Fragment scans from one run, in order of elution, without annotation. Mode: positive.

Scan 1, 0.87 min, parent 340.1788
(84.0358, 9)
(86.0881, 23)
(101.0636, 12)
(110.0642, 82)
(115.0789, 8)
(130.0443, 12)
(147.0713, 50)
(155.0876, 32)
(176.0782, 5)
(186.0818, 11)
(221.0998, 6)
(226.1176, 6)
(227.1000, 54)
(244.1272, 100)
(245.1298, 18)
(249.0950, 12)
(266.1216, 50)
(288.1088, 8)
(299.1674, 11)
(305.1331, 11)
(323.1433, 46)
(324.1467, 14)

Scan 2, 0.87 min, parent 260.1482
(84.0366, 34)
(84.0722, 80)
(85.0394, 10)
(86.0860, 9)
(110.0611, 8)
(120.0725, 39)
(129.0958, 100)
(130.0438, 53)
(130.0963, 12)
(132.0954, 10)
(136.0682, 7)
(139.0840, 8)
(147.0721, 9)
(147.1139, 10)
(167.0767, 9)
(181.1276, 19)
(195.1495, 9)
(227.0995, 15)
(244.1234, 15)
(245.1277, 12)
(250.1496, 14)
(258.1564, 9)

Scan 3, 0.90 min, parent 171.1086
(75.0509, 2)
(81.0624, 2)
(84.9500, 1)
(86.0883, 20)
(97.0573, 4)
(98.0532, 2)
(98.0880, 5)
(100.0686, 1)
(102.9691, 2)
(114.0333, 2)
(114.0835, 5)
(126.0854, 6)
(127.0833, 2)
(130.0038, 3)
(140.1028, 2)
(143.1116, 9)
(151.9594, 1)
(154.0862, 2)
(157.0357, 2)
(157.9982, 1)
(166.9864, 1)
(171.1093, 100)

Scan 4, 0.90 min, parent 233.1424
(83.0476, 6)
(86.0888, 14)
(93.0341, 4)
(95.0507, 6)
(110.0643, 100)
(116.0625, 11)
(129.0978, 4)
(134.9917, 4)
(138.0556, 5)
(156.0902, 4)
(166.0580, 47)
(167.0564, 9)
(178.1297, 19)
(185.0564, 4)
(188.0821, 4)
(190.1297, 7)
(197.1249, 5)
(207.1571, 7)
(220.0915, 11)
(223.1537, 6)
(224.1527, 4)
(233.1396, 10)

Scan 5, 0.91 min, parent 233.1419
(78.0228, 5)
(82.0419, 5)
(83.0520, 6)
(86.0883, 6)
(93.0365, 13)
(110.0647, 100)
(115.0460, 5)
(116.0648, 18)
(122.0612, 6)
(138.0605, 9)
(139.1164, 4)
(156.0612, 4)
(166.0560, 71)
(170.0596, 5)
(178.1077, 5)
(178.1279, 16)
(185.1599, 12)
(190.1304, 7)
(206.1388, 4)
(223.1527, 14)
(229.1036, 5)
(233.1389, 6)

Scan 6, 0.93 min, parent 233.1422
(83.0550, 23)
(85.0593, 12)
(86.0878, 32)
(95.0355, 10)
(106.0719, 11)
(110.0627, 100)
(120.0763, 11)
(129.0952, 22)
(164.0372, 13)
(166.0520, 56)
(178.1272, 16)
(190.1388, 18)
(191.0258, 16)
(199.1430, 11)
(200.1278, 15)
(204.1277, 10)
(213.1511, 13)
(223.1298, 12)
(226.1632, 17)
(229.1001, 11)
(229.1435, 16)
(233.1409, 12)

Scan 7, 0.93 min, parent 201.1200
(84.0353, 4)
(86.0884, 32)
(87.0455, 5)
(93.0675, 4)
(99.0463, 4)
(105.0635, 3)
(110.0629, 5)
(114.0855, 7)
(120.0748, 8)
(126.0802, 3)
(127.0767, 8)
(128.1031, 3)
(132.0763, 4)
(155.0765, 94)
(155.1126, 5)
(156.0972, 4)
(160.0837, 4)
(173.1240, 32)
(174.1262, 6)
(176.9683, 4)
(183.1057, 11)
(201.1206, 100)

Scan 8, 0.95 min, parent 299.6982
(84.0724, 22)
(85.0772, 6)
(86.0882, 100)
(87.0924, 7)
(129.0988, 10)
(130.0795, 14)
(132.0979, 6)
(147.1078, 12)
(157.0919, 4)
(167.0123, 5)
(182.0766, 4)
(199.1809, 7)
(203.0834, 4)
(208.1065, 7)
(210.0157, 5)
(217.1324, 6)
(226.1441, 5)
(244.1341, 4)
(244.1608, 39)
(245.1654, 5)
(272.1591, 4)
(275.0118, 5)

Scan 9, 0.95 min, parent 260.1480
(84.0364, 41)
(84.0742, 28)
(86.0857, 14)
(101.0986, 33)
(112.0712, 11)
(120.0745, 31)
(128.0451, 13)
(129.0971, 100)
(130.0431, 54)
(130.0992, 18)
(144.0727, 17)
(146.0522, 11)
(147.0689, 11)
(165.1058, 15)
(175.1044, 14)
(193.1295, 14)
(206.1368, 13)
(241.1270, 12)
(244.1238, 26)
(248.1699, 17)
(251.0940, 11)
(258.1573, 19)

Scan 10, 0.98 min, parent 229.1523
(86.0867, 35)
(101.0993, 4)
(116.0636, 100)
(118.0566, 4)
(120.0686, 4)
(125.0625, 4)
(125.9788, 3)
(127.0730, 3)
(129.0936, 7)
(132.0724, 4)
(132.0978, 4)
(136.0708, 4)
(140.0647, 4)
(153.9561, 4)
(167.0805, 4)
(181.0580, 4)
(181.9474, 4)
(185.1555, 6)
(192.0843, 5)
(196.0555, 4)
(211.1018, 6)
(229.1519, 47)

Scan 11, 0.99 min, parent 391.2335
(86.0886, 13)
(100.0711, 12)
(116.0666, 20)
(120.0752, 31)
(129.0959, 42)
(130.0843, 19)
(147.0773, 12)
(147.1066, 41)
(157.1279, 14)
(173.1214, 24)
(185.1256, 21)
(205.1149, 18)
(217.1317, 39)
(227.1707, 14)
(230.1365, 18)
(231.0914, 14)
(231.1429, 13)
(244.1527, 29)
(245.1242, 20)
(277.1584, 14)
(295.1326, 15)
(391.2354, 100)

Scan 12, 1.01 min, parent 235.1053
(87.0471, 4)
(91.0456, 4)
(103.0453, 2)
(120.0741, 86)
(121.0790, 7)
(122.0882, 3)
(144.0767, 4)
(160.0692, 2)
(162.0872, 12)
(163.1028, 2)
(172.0733, 2)
(184.1079, 2)
(187.0801, 4)
(189.1013, 7)
(190.0844, 3)
(207.1087, 66)
(208.1149, 11)
(217.0975, 3)
(235.1054, 100)

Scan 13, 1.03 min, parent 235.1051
(84.0723, 3)
(86.0902, 2)
(87.0463, 2)
(91.0480, 3)
(103.0494, 2)
(113.0281, 3)
(115.0461, 2)
(120.0741, 69)
(121.0767, 5)
(144.0743, 6)
(160.0737, 4)
(162.0857, 8)
(184.1105, 2)
(189.1004, 3)
(190.1015, 3)
(207.1105, 57)
(208.1107, 6)
(209.1223, 2)
(217.0991, 3)
(219.0588, 2)
(228.1063, 2)
(235.1066, 100)

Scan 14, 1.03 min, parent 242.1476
(84.0366, 24)
(84.0720, 98)
(85.0588, 5)
(86.0882, 49)
(87.0906, 8)
(101.0973, 7)
(103.0452, 7)
(110.0666, 5)
(115.0795, 17)
(120.0731, 58)
(129.0592, 13)
(129.0965, 12)
(130.0801, 19)
(147.1064, 58)
(197.1241, 100)
(198.1233, 13)
(217.1310, 84)
(225.1194, 100)
(226.1232, 14)
(226.1525, 7)
(227.1237, 8)
(242.1474, 8)

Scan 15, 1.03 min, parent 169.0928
(75.0487, 3)
(82.0489, 4)
(86.0872, 10)
(87.0490, 5)
(96.0730, 9)
(97.0589, 2)
(97.0827, 3)
(98.0655, 2)
(99.0468, 16)
(108.0755, 3)
(113.0987, 36)
(114.0986, 2)
(115.0458, 4)
(125.0541, 3)
(126.0848, 8)
(127.0476, 2)
(141.0956, 100)
(142.0980, 7)
(143.1089, 5)
(150.0883, 3)
(153.0657, 2)
(169.0936, 60)

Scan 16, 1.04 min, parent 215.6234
(84.0725, 100)
(85.0755, 6)
(115.0460, 9)
(115.0792, 11)
(117.0484, 5)
(118.0566, 8)
(129.0955, 6)
(130.0593, 83)
(131.0619, 7)
(132.0743, 8)
(142.0623, 7)
(146.0555, 16)
(159.0853, 26)
(165.1333, 5)
(170.0559, 15)
(173.0895, 28)
(184.1058, 23)
(188.0676, 40)
(189.0672, 9)
(205.0886, 6)
(207.1104, 6)
(209.1338, 5)

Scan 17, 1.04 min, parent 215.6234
(84.0720, 100)
(85.0756, 6)
(98.0512, 5)
(101.0990, 5)
(115.0792, 15)
(118.0574, 6)
(125.0670, 7)
(129.0958, 9)
(130.0588, 72)
(131.0623, 8)
(132.0743, 6)
(146.0544, 10)
(159.0867, 14)
(165.1334, 5)
(170.0551, 15)
(173.0880, 9)
(184.1069, 39)
(188.0660, 51)
(189.0741, 5)
(205.0925, 7)
(207.1135, 8)
(209.1258, 18)

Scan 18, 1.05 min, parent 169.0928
(86.0871, 23)
(88.9438, 8)
(97.0014, 5)
(98.0901, 9)
(99.0496, 13)
(113.0784, 6)
(113.0998, 58)
(114.0883, 6)
(115.0409, 4)
(116.9770, 6)
(123.9939, 6)
(126.0884, 8)
(140.1250, 5)
(141.0957, 100)
(142.0558, 6)
(142.0975, 6)
(143.9960, 5)
(146.9910, 5)
(151.0875, 12)
(153.1269, 6)
(154.0137, 5)
(169.0919, 65)

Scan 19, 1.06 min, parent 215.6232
(84.0723, 100)
(85.0756, 7)
(98.0532, 6)
(111.0836, 6)
(115.0794, 10)
(118.0592, 8)
(129.0931, 8)
(130.0590, 82)
(131.0605, 8)
(132.0743, 11)
(146.0545, 10)
(159.0866, 19)
(165.1320, 4)
(170.0564, 17)
(173.0872, 16)
(184.1057, 40)
(188.0668, 56)
(189.0692, 10)
(205.0916, 6)
(207.1093, 8)
(208.1432, 6)
(209.1262, 14)

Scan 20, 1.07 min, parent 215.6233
(84.0729, 100)
(115.0802, 13)
(116.0479, 5)
(118.0582, 16)
(129.0965, 14)
(130.0600, 81)
(131.0615, 9)
(142.0594, 12)
(143.0629, 10)
(144.0725, 6)
(146.0546, 21)
(154.0689, 7)
(159.0865, 18)
(160.0949, 12)
(169.0697, 8)
(170.0555, 19)
(173.0891, 23)
(184.1081, 42)
(188.0665, 44)
(207.1118, 10)
(208.1467, 6)
(209.1251, 19)

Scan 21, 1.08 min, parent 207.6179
(75.0424, 17)
(84.0344, 96)
(84.0697, 12)
(85.0423, 19)
(86.0864, 50)
(101.0637, 17)
(115.0826, 15)
(116.0646, 11)
(121.0824, 20)
(126.0397, 12)
(130.0428, 100)
(131.0407, 11)
(131.0679, 8)
(139.0792, 10)
(143.1128, 42)
(149.1046, 13)
(154.0670, 17)
(171.1054, 22)
(178.1168, 14)
(188.0663, 9)
(192.0019, 8)
(194.1144, 8)

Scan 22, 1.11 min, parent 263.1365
(86.0870, 17)
(91.0471, 27)
(116.0684, 4)
(120.0743, 9)
(129.0972, 5)
(130.0600, 17)
(130.0815, 3)
(157.0708, 8)
(157.1318, 7)
(158.0534, 4)
(166.0841, 4)
(170.0561, 4)
(175.0829, 22)
(185.1383, 4)
(203.0797, 46)
(204.0785, 7)
(205.0895, 5)
(209.1220, 4)
(244.1664, 6)
(245.0896, 100)
(246.0995, 14)
(263.1356, 42)

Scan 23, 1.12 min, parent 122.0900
(105.0625, 100)
(122.0887, 21)

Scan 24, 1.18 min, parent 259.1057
(84.0382, 16)
(86.0881, 9)
(91.0472, 4)
(103.0425, 6)
(118.0573, 7)
(120.0735, 100)
(121.0792, 13)
(135.0507, 4)
(146.0592, 5)
(157.0675, 4)
(175.0820, 13)
(175.1088, 6)
(186.0885, 16)
(188.0658, 15)
(203.0765, 14)
(204.1189, 5)
(206.1326, 5)
(231.1115, 33)
(232.0777, 4)
(245.0904, 17)
(246.0130, 4)
(259.1086, 16)

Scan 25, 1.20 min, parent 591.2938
(83.0511, 8)
(84.0736, 7)
(110.0648, 45)
(116.0657, 8)
(120.0749, 12)
(129.0945, 6)
(157.0918, 19)
(178.1308, 23)
(179.1336, 8)
(223.1534, 32)
(240.1302, 7)
(244.1281, 26)
(251.1493, 17)
(332.1412, 36)
(362.1925, 10)
(441.2148, 5)
(474.2570, 6)
(474.7541, 7)
(582.2754, 8)
(582.7964, 9)
(589.2736, 6)
(591.2919, 100)

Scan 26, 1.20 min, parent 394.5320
(84.0365, 100)
(102.0487, 48)
(110.0645, 63)
(129.0963, 22)
(130.0436, 80)
(148.0545, 91)
(157.0920, 15)
(187.1019, 17)
(199.0681, 19)
(217.0795, 18)
(223.1527, 63)
(235.0875, 21)
(245.1285, 43)
(251.1458, 30)
(274.8164, 22)
(309.1755, 16)
(330.1775, 16)
(368.2009, 17)
(376.1916, 83)
(376.6912, 34)
(377.1906, 17)
(392.1976, 25)

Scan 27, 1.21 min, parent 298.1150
(76.0301, 43)
(84.0298, 43)
(84.0755, 50)
(86.0897, 100)
(87.0891, 36)
(103.0492, 41)
(105.0648, 34)
(118.9170, 46)
(127.0304, 60)
(136.0633, 43)
(138.0600, 36)
(150.0858, 40)
(174.0838, 37)
(189.9799, 37)
(200.0788, 49)
(201.1307, 47)
(203.0367, 41)
(206.9342, 36)
(229.1501, 64)
(235.1174, 41)
(249.1600, 46)
(278.1139, 74)

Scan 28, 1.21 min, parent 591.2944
(84.0725, 9)
(86.0894, 4)
(110.0642, 31)
(129.0951, 5)
(138.0612, 4)
(157.0907, 5)
(178.1317, 12)
(185.0876, 6)
(223.1512, 42)
(239.1413, 5)
(244.1232, 4)
(251.1461, 10)
(259.1086, 4)
(332.1458, 38)
(333.1437, 9)
(344.1770, 4)
(361.1965, 12)
(412.2300, 5)
(474.2515, 12)
(474.7420, 6)
(503.7814, 4)
(591.2933, 100)

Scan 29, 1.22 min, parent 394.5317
(84.0363, 59)
(84.0710, 18)
(102.0465, 61)
(110.0639, 74)
(129.0956, 22)
(130.0434, 84)
(148.0552, 100)
(157.0933, 11)
(178.1277, 17)
(185.0856, 12)
(217.0779, 13)
(223.1521, 48)
(235.0906, 24)
(244.1261, 25)
(245.1314, 34)
(251.1456, 29)
(330.1763, 13)
(367.2033, 16)
(376.1907, 55)
(376.6902, 25)
(382.8573, 13)
(392.2011, 14)

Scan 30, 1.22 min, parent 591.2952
(110.0639, 21)
(129.0976, 9)
(157.0920, 5)
(178.1271, 20)
(217.0808, 5)
(223.1543, 14)
(235.0875, 4)
(251.1468, 9)
(252.1496, 4)
(316.1484, 4)
(332.1437, 35)
(333.1461, 10)
(369.1790, 4)
(412.2365, 4)
(425.2194, 6)
(425.7224, 5)
(460.2543, 6)
(474.2506, 13)
(517.7711, 5)
(518.2697, 5)
(582.2946, 4)
(591.2949, 100)

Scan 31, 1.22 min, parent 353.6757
(84.0356, 14)
(84.0707, 16)
(86.0911, 77)
(104.0478, 19)
(110.0663, 27)
(127.0796, 100)
(130.0734, 18)
(159.0795, 16)
(162.0441, 15)
(166.0765, 18)
(175.0851, 98)
(177.0827, 13)
(202.0936, 14)
(204.0917, 14)
(212.1158, 14)
(233.0919, 16)
(235.1045, 26)
(260.1951, 28)
(275.1267, 17)
(320.6945, 14)
(331.1053, 14)
(343.1709, 15)

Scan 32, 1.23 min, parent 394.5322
(84.0358, 49)
(84.0728, 14)
(102.0473, 47)
(110.0640, 100)
(129.0952, 14)
(130.0432, 90)
(138.0587, 18)
(139.0802, 13)
(148.0539, 96)
(167.0774, 19)
(178.1311, 21)
(199.0669, 21)
(223.1532, 49)
(235.0860, 18)
(244.1252, 22)
(245.1286, 41)
(251.1454, 30)
(309.6703, 14)
(330.1800, 14)
(376.1894, 77)
(376.6912, 29)
(392.1992, 18)

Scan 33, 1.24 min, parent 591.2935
(84.0714, 6)
(110.0632, 28)
(111.0692, 6)
(129.0909, 6)
(148.0533, 6)
(178.1298, 19)
(185.0842, 7)
(195.1071, 6)
(223.1511, 35)
(239.1487, 5)
(240.1347, 5)
(251.1490, 8)
(332.1435, 49)
(333.1488, 9)
(361.1938, 9)
(425.7237, 5)
(474.2551, 5)
(517.7684, 7)
(518.2674, 5)
(582.2843, 6)
(582.7901, 6)
(591.2952, 100)

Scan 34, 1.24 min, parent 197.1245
(84.0347, 6)
(87.0549, 6)
(93.0634, 5)
(116.0652, 5)
(120.0735, 16)
(123.0792, 5)
(124.1060, 9)
(139.0629, 5)
(141.1406, 9)
(146.0845, 7)
(153.0455, 6)
(154.0695, 17)
(169.1260, 16)
(178.1091, 15)
(180.0921, 13)
(197.1240, 100)

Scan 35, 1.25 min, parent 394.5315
(84.0348, 61)
(84.0732, 17)
(102.0476, 62)
(110.0640, 83)
(120.0752, 22)
(129.0972, 17)
(130.0428, 56)
(148.0560, 100)
(157.0919, 13)
(178.1297, 18)
(223.1518, 52)
(244.1271, 39)
(245.1277, 17)
(251.1490, 36)
(295.1231, 15)
(314.1357, 12)
(318.6776, 16)
(330.1746, 15)
(376.1922, 43)
(376.6956, 13)
(379.2065, 14)
(392.2046, 15)

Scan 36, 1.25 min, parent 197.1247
(93.0626, 7)
(96.0679, 6)
(97.0558, 6)
(98.0527, 10)
(101.0722, 16)
(114.0477, 13)
(115.0797, 7)
(120.0710, 8)
(123.0870, 11)
(124.1068, 6)
(131.0186, 7)
(132.0336, 10)
(134.1169, 5)
(136.1031, 9)
(137.0597, 4)
(140.0523, 9)
(154.0693, 16)
(158.0398, 11)
(169.1240, 18)
(179.0791, 10)
(197.1255, 100)

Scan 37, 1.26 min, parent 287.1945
(84.0719, 14)
(86.0516, 10)
(115.0785, 7)
(116.0665, 9)
(120.0750, 18)
(122.0891, 11)
(127.0784, 7)
(129.0999, 12)
(142.1174, 100)
(143.1110, 9)
(155.0758, 26)
(163.0489, 6)
(212.1031, 9)
(212.1362, 8)
(215.1371, 7)
(229.1101, 8)
(245.1295, 12)
(253.1248, 8)
(255.1178, 7)
(267.0707, 7)
(269.1498, 15)
(285.2971, 10)

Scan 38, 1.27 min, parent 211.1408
(86.0872, 11)
(91.0486, 4)
(96.0954, 6)
(98.0535, 5)
(120.0752, 18)
(121.0593, 9)
(132.9594, 5)
(134.0296, 3)
(138.1266, 9)
(146.0609, 4)
(146.0955, 4)
(149.9349, 4)
(154.0680, 4)
(155.1469, 3)
(156.0705, 4)
(156.1352, 3)
(176.0548, 4)
(181.9226, 3)
(183.1498, 6)
(194.1125, 11)
(211.1401, 100)

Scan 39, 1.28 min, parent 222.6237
(84.0334, 16)
(86.0885, 20)
(97.9624, 14)
(112.0077, 16)
(130.0439, 100)
(131.0388, 18)
(136.0882, 27)
(142.0664, 9)
(149.0084, 10)
(167.1172, 10)
(172.0761, 15)
(173.1315, 18)
(177.0280, 9)
(177.1073, 14)
(181.9366, 9)
(182.9768, 10)
(185.0902, 12)
(189.0649, 9)
(201.1207, 27)
(203.1456, 10)
(206.0379, 14)
(216.9741, 9)

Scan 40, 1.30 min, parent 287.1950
(84.0373, 20)
(86.0879, 18)
(98.0869, 9)
(100.9488, 10)
(116.0609, 20)
(117.0510, 9)
(120.0727, 18)
(127.0814, 8)
(129.0958, 29)
(133.0597, 10)
(142.1165, 100)
(143.1290, 11)
(155.0755, 27)
(156.0786, 12)
(171.0753, 14)
(172.0874, 9)
(186.9863, 14)
(245.1279, 11)
(261.0521, 30)
(265.1421, 8)
(279.0643, 30)
(287.1934, 8)

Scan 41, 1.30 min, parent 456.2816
(104.0361, 4)
(120.0668, 3)
(147.0710, 25)
(170.0648, 3)
(188.0626, 3)
(211.0264, 4)
(213.1555, 5)
(223.1380, 4)
(229.1057, 3)
(244.1249, 100)
(245.1316, 14)
(246.1328, 4)
(279.0669, 3)
(310.2155, 4)
(346.1575, 3)
(357.2227, 7)
(361.6886, 3)
(385.1712, 6)
(421.6650, 4)
(428.7429, 3)
(454.1848, 6)
(456.2836, 5)

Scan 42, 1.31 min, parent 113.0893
(90.9380, 39)
(95.0845, 10)
(100.9346, 6)
(113.0885, 100)

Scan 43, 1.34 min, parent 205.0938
(84.0719, 2)
(91.0451, 6)
(93.0600, 2)
(100.0715, 2)
(103.0435, 4)
(114.0373, 6)
(117.0528, 4)
(120.0746, 94)
(121.0793, 4)
(129.0970, 2)
(131.0420, 15)
(132.0749, 25)
(148.0728, 11)
(160.0704, 7)
(177.0967, 27)
(188.0565, 2)
(194.0413, 2)
(195.0473, 3)
(205.0926, 100)

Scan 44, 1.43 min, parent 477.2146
(84.0349, 5)
(102.0450, 6)
(120.0734, 22)
(130.0401, 5)
(136.0692, 10)
(144.0771, 19)
(159.0965, 5)
(172.0720, 8)
(181.0908, 5)
(217.0938, 59)
(217.1163, 100)
(218.1200, 12)
(237.0946, 5)
(239.1333, 5)
(244.1276, 6)
(245.0889, 5)
(246.1104, 5)
(261.1209, 10)
(262.1204, 16)
(262.2775, 5)
(331.1678, 10)
(340.1856, 5)

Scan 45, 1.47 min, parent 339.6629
(116.0446, 15)
(129.0955, 15)
(130.0436, 26)
(147.0704, 24)
(165.0715, 34)
(168.0263, 14)
(172.0496, 22)
(189.0737, 14)
(190.0574, 57)
(193.0729, 21)
(217.0676, 19)
(227.1004, 48)
(235.0781, 100)
(235.1113, 15)
(236.0862, 24)
(244.1280, 56)
(261.1206, 16)
(294.1133, 17)
(304.1031, 48)
(305.1019, 22)
(322.1169, 65)
(323.1203, 19)

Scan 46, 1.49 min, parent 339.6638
(110.0630, 35)
(120.0732, 10)
(130.0529, 20)
(147.0706, 13)
(189.0718, 11)
(190.0579, 26)
(191.0684, 14)
(193.0667, 20)
(217.0735, 14)
(227.1042, 16)
(233.1541, 8)
(235.0790, 100)
(244.1281, 29)
(245.1351, 11)
(251.1481, 10)
(283.1007, 13)
(304.1012, 22)
(315.0587, 8)
(316.0643, 9)
(322.1122, 32)
(323.1140, 9)
(331.1717, 8)

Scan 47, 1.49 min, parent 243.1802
(81.0579, 14)
(84.0356, 21)
(84.0733, 26)
(86.0884, 21)
(95.0781, 11)
(102.0824, 69)
(103.0857, 9)
(110.0657, 10)
(116.0612, 8)
(120.0746, 34)
(121.0615, 9)
(123.1115, 64)
(125.0642, 9)
(129.0929, 13)
(130.0475, 9)
(147.0721, 9)
(155.1147, 9)
(181.0903, 17)
(182.9949, 10)
(212.1146, 17)
(225.1308, 11)
(243.1820, 100)

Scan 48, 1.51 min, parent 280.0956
(78.0348, 7)
(107.0411, 23)
(126.0276, 14)
(136.0674, 21)
(137.0417, 10)
(155.0766, 10)
(163.0032, 11)
(165.0320, 10)
(165.0629, 15)
(167.0376, 7)
(171.1279, 8)
(183.0403, 8)
(193.0135, 12)
(194.0454, 7)
(197.0735, 9)
(203.1460, 9)
(211.0301, 16)
(213.0423, 8)
(229.0493, 25)
(261.1161, 31)
(262.1270, 18)
(280.0962, 100)

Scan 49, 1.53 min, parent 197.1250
(98.0524, 5)
(100.0681, 4)
(124.1057, 8)
(126.0725, 1)
(127.0830, 1)
(141.1325, 5)
(152.1048, 1)
(153.0595, 1)
(154.0689, 12)
(155.0766, 1)
(169.1292, 10)
(170.1345, 1)
(180.0969, 1)
(197.1245, 100)

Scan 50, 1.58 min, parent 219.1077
(91.0393, 8)
(116.0606, 9)
(120.0727, 10)
(132.0513, 13)
(132.0728, 11)
(167.0189, 13)
(176.0512, 10)
(184.0732, 6)
(185.0776, 14)
(202.0875, 11)
(219.1069, 100)

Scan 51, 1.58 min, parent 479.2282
(84.9514, 7)
(110.0627, 3)
(120.0749, 4)
(168.0608, 6)
(229.1547, 11)
(230.1108, 7)
(253.0833, 5)
(253.1267, 8)
(271.0892, 6)
(280.0987, 7)
(281.0838, 4)
(283.1045, 100)
(284.1034, 15)
(285.1059, 4)
(289.1016, 8)
(290.1088, 3)
(299.0910, 18)
(300.1028, 5)
(317.1012, 60)
(318.0989, 6)
(335.0895, 3)
(477.2062, 5)

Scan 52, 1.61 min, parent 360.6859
(84.0734, 28)
(84.9504, 26)
(86.0883, 67)
(87.0814, 17)
(110.0629, 48)
(116.0637, 100)
(124.0328, 24)
(129.0979, 58)
(166.0573, 18)
(171.1090, 38)
(189.1176, 18)
(230.1095, 16)
(235.1074, 18)
(240.0624, 18)
(240.1580, 16)
(246.1430, 25)
(252.0999, 15)
(289.1685, 22)
(317.1005, 30)
(325.1922, 22)
(333.0527, 19)
(360.6825, 45)

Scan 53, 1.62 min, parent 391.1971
(84.0764, 5)
(86.0875, 8)
(110.0651, 4)
(120.0740, 35)
(121.0809, 4)
(129.0973, 6)
(130.0452, 15)
(141.1318, 4)
(147.0706, 27)
(154.0694, 4)
(156.0638, 4)
(169.1293, 10)
(197.1253, 81)
(198.1281, 9)
(217.1057, 4)
(217.1307, 25)
(233.1524, 4)
(244.1266, 100)
(245.1281, 17)
(246.1258, 5)
(373.1877, 4)
(391.1952, 39)

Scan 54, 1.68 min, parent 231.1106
(115.0479, 4)
(117.0498, 4)
(120.0780, 4)
(130.0159, 4)
(130.0596, 9)
(132.0749, 5)
(143.0688, 8)
(144.0726, 9)
(146.0555, 11)
(154.0615, 5)
(156.0781, 4)
(158.0911, 100)
(159.0867, 13)
(167.0713, 7)
(168.0746, 21)
(169.0829, 11)
(187.1235, 4)
(188.0667, 19)
(214.0831, 24)
(215.0854, 9)
(221.1132, 5)
(231.1097, 37)

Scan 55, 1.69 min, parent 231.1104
(84.0366, 4)
(130.0583, 22)
(132.0761, 19)
(142.0580, 8)
(143.0647, 17)
(144.0759, 6)
(154.0648, 6)
(155.0819, 4)
(158.0920, 100)
(159.0904, 18)
(167.0663, 9)
(168.0732, 14)
(170.0571, 10)
(171.0904, 5)
(175.1231, 5)
(188.0675, 14)
(188.0933, 4)
(198.0579, 5)
(214.0827, 39)
(215.0853, 4)
(221.1143, 7)
(231.1106, 31)

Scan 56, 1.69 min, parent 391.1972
(84.0736, 6)
(98.0502, 4)
(120.0747, 28)
(126.0968, 4)
(129.0948, 10)
(130.0466, 14)
(136.0709, 13)
(147.0707, 27)
(153.0982, 5)
(166.0527, 4)
(217.1292, 26)
(227.1011, 9)
(244.1266, 100)
(245.1281, 25)
(286.1661, 13)
(301.1501, 6)
(309.1618, 4)
(317.6837, 22)
(318.1636, 25)
(318.6660, 7)
(373.1811, 5)
(391.1971, 35)

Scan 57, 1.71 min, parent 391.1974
(84.0723, 10)
(101.0644, 6)
(102.0430, 5)
(120.0739, 46)
(129.0966, 14)
(130.0433, 15)
(136.0701, 20)
(147.0725, 37)
(217.1257, 15)
(227.0926, 6)
(227.1326, 7)
(244.1255, 100)
(245.1261, 52)
(286.1593, 10)
(309.6720, 6)
(317.6808, 34)
(318.1622, 14)
(318.6642, 8)
(319.1569, 6)
(319.6691, 7)
(343.1917, 8)
(389.1736, 6)

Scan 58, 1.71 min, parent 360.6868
(84.0368, 19)
(84.0732, 41)
(86.0932, 38)
(110.0642, 72)
(115.0756, 23)
(116.0625, 100)
(129.0609, 23)
(129.0946, 52)
(130.0601, 19)
(136.0711, 27)
(165.0756, 20)
(176.1158, 17)
(197.1199, 23)
(215.1123, 18)
(215.1365, 32)
(226.1160, 16)
(235.1146, 16)
(251.1410, 23)
(289.1586, 23)
(305.1710, 28)
(333.0518, 24)
(360.6877, 82)

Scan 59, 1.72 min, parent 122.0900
(79.0460, 10)
(100.0211, 3)
(103.0480, 7)
(105.0626, 100)
(106.0659, 10)
(119.0116, 2)
(122.0893, 28)

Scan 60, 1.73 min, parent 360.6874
(84.0362, 31)
(84.0706, 23)
(86.0883, 25)
(95.0535, 14)
(110.0657, 76)
(116.0634, 100)
(118.0780, 25)
(129.0955, 51)
(136.0668, 16)
(136.0813, 14)
(197.1262, 19)
(215.1364, 43)
(217.0825, 15)
(234.1230, 21)
(235.1142, 18)
(243.1324, 18)
(251.1469, 16)
(289.1594, 16)
(305.1834, 14)
(352.2025, 14)
(358.1884, 16)
(360.6876, 64)

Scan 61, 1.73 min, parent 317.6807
(84.0360, 15)
(84.0728, 24)
(91.0470, 10)
(102.0476, 9)
(119.0423, 12)
(129.0963, 61)
(130.0438, 14)
(136.0701, 100)
(137.0742, 8)
(147.0392, 10)
(147.0706, 17)
(199.1113, 18)
(227.1014, 27)
(244.1268, 66)
(244.1635, 29)
(245.1301, 9)
(255.1105, 18)
(256.1633, 11)
(286.1640, 63)
(292.1634, 23)
(300.1685, 9)
(309.1678, 8)

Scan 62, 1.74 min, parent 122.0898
(79.0473, 6)
(103.0474, 12)
(105.0626, 100)
(106.0672, 11)
(112.0323, 2)
(122.0898, 27)

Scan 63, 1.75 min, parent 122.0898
(77.0316, 2)
(79.0449, 5)
(103.0478, 5)
(105.0625, 100)
(106.0645, 11)
(122.0900, 19)

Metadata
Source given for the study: Homo sapiens
Mass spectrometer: maXis
Run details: extract: SPE, 100% methanol elution; medium: tryptic soy broth; strain: Escherichia coli MS 119-7; setting: aerobic; material: culture supernatant; method: C18 reverse phase, positive ESI, maXis Impact HD
Dataset: HMP cultures full set
Accession: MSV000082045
